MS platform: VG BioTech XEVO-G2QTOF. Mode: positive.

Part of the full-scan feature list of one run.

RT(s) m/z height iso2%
136 192.065 3.1e2 -
136 132.073 3.0e2 -
136 135.043 2.5e2 -
136 111.017 2.4e2 -
136 181.056 1.8e2 -
136 209.093 1.5e2 -
136 147.065 1.4e2 -
137 307.163 7.5e2 -
137 129.137 4.5e2 -
137 307.184 4.2e2 -
137 169.977 2.4e2 -
138 587.221 4.8e2 -
138 237.087 4.8e2 -
138 150.091 4.7e2 -
138 137.060 2.9e2 -
138 453.645 2.7e2 -
138 112.111 2.3e2 -
139 301.611 8.6e2 -
139 603.201 5.8e2 -
139 165.053 4.4e2 -
139 84.044 3.8e2 -
139 454.139 2.3e2 -
139 137.057 2.3e2 -
139 604.224 2.3e2 -
139 554.175 1.8e2 -
140 588.203 3.4e2 -
140 129.018 1.9e2 -
140 570.179 1.9e2 -
143 305.066 8.6e2 -
143 286.097 6.8e2 -
143 481.180 6.8e2 -
143 554.199 5.5e2 -
143 145.060 5.4e2 -
143 281.094 5.4e2 -
143 141.959 4.9e2 -
143 162.573 3.9e2 -
143 410.132 3.6e2 -
143 558.208 3.0e2 -
143 269.085 3.0e2 -
143 138.092 2.3e2 -
143 570.186 2.2e2 -
143 281.108 1.8e2 -
144 113.060 6.2e2 -
144 169.049 6.1e2 -
144 279.135 5.6e2 -
144 199.056 1.5e2 -
145 115.086 4.6e2 -
145 265.126 2.5e2 -
145 195.579 2.2e2 -
145 388.148 2.1e2 -
146 204.103 2.9e2 -
147 250.194 8.2e2 -
147 115.038 6.9e2 -
147 177.054 4.9e2 -
147 182.080 1.9e2 -
147 346.168 1.4e2 -
147 186.950 1.3e2 -
148 481.205 5.4e2 -
148 344.175 4.9e2 -
148 195.064 3.1e2 -
148 182.986 2.3e2 -
148 177.060 2.0e2 -
148 154.993 1.4e2 -
148 269.078 1.3e2 -
150 674.152 6.6e2 -
150 159.028 6.3e2 -
150 659.148 4.7e2 -
150 508.193 3.4e2 -
150 275.016 3.1e2 -
150 676.165 2.4e2 -
150 178.052 2.3e2 -
150 589.253 1.4e2 -
151 350.208 6.6e2 -
151 147.044 6.2e2 -
151 218.118 4.9e2 -
151 127.039 2.7e2 -
151 145.048 2.5e2 -
151 239.091 2.0e2 -
151 110.017 1.9e2 -
151 606.252 1.6e2 -
152 268.778 1.7e2 -
152 308.093 1.4e2 -
153 224.091 6.7e2 -
153 130.965 4.6e2 -
153 116.070 2.9e2 -
153 171.101 2.2e2 -
154 692.162 5.4e2 -
154 158.002 3.8e2 -
154 186.955 2.3e2 -
154 660.251 2.0e2 -
154 661.193 1.7e2 -
154 344.197 6.5e2 -
154 128.951 3.5e2 -
154 281.099 3.2e2 -
154 202.952 3.1e2 -
154 453.640 2.9e2 -
154 402.669 2.5e2 -
154 159.065 2.0e2 -
154 129.018 1.7e2 -
154 476.123 1.6e2 -
154 308.164 1.5e2 -
154 199.990 1.4e2 -
155 204.032 4.4e2 -
155 169.087 2.6e2 -
155 96.961 2.0e2 -
155 375.183 1.9e2 -
155 194.597 1.5e2 -
155 454.648 6.4e2 -
155 278.102 3.5e2 -
155 111.020 3.0e2 -
155 338.138 2.2e2 -
155 675.161 1.9e2 -
155 587.232 1.7e2 -
156 658.152 7.5e2 -
156 454.641 5.9e2 -
156 169.977 4.6e2 -
156 141.960 3.8e2 -
156 450.173 3.2e2 -
156 153.056 2.9e2 -
156 661.161 2.2e2 -
156 130.966 3.8e2 -
156 128.948 3.0e2 -
156 402.663 2.9e2 -
156 171.066 2.6e2 -
156 171.991 1.9e2 -
156 263.108 1.8e2 -
156 234.116 1.6e2 -
158 418.163 5.3e2 -
158 110.020 3.5e2 -
158 517.135 2.3e2 -
158 196.096 1.8e2 -
158 149.931 1.5e2 -
158 307.136 1.4e2 -
158 603.208 6.3e2 -
158 182.119 4.0e2 -
158 334.179 3.0e2 -
158 474.103 2.5e2 -
158 224.126 2.4e2 -
158 166.090 1.8e2 -
159 603.221 6.7e2 -
159 515.116 4.8e2 -
159 449.036 4.5e2 -
159 492.148 1.9e2 -
159 112.018 1.4e2 -
160 709.206 8.9e2 -
160 511.187 7.3e2 -
160 709.181 4.1e2 -
160 705.172 3.4e2 -
160 193.071 3.3e2 -
160 517.130 2.8e2 -
160 488.247 2.6e2 -
160 157.051 2.4e2 -
160 498.009 2.1e2 -
160 747.154 1.9e2 -
160 154.990 1.8e2 -
160 341.070 1.8e2 -
160 99.081 1.4e2 -
161 176.106 6.3e2 -
161 408.012 4.5e2 -
161 120.995 2.9e2 -
161 241.091 2.3e2 -
161 135.043 2.3e2 -
161 111.045 2.0e2 -
161 221.084 1.4e2 -
161 493.185 1.4e2 -
162 762.106 5.2e2 -
162 601.084 4.5e2 -
162 499.121 4.0e2 -
162 761.086 2.4e2 -
162 589.243 2.0e2 -
162 125.060 1.9e2 -
162 371.099 1.7e2 -
162 1063.299 1.5e2 -
162 619.258 1.5e2 -
162 139.034 1.3e2 -
163 354.099 5.9e2 -
163 307.083 3.7e2 -
163 409.023 3.2e2 -
163 139.040 1.9e2 -
163 162.029 1.7e2 -
164 483.177 2.4e2 -
164 388.149 2.1e2 -
164 185.130 1.8e2 -
167 676.163 2.5e2 -
167 274.104 2.1e2 -
168 562.285 5.2e2 -
169 661.186 6.4e2 -
169 120.057 4.2e2 -
169 346.124 1.5e2 -
171 674.146 7.2e2 -
171 488.239 3.8e2 -
171 556.288 3.7e2 -
171 137.057 2.6e2 -
171 158.082 6.6e2 -
171 692.189 4.1e2 -
174 692.163 7.9e2 -
174 707.186 7.5e2 -
174 387.148 6.2e2 -
174 515.121 5.7e2 -
174 691.202 3.8e2 -
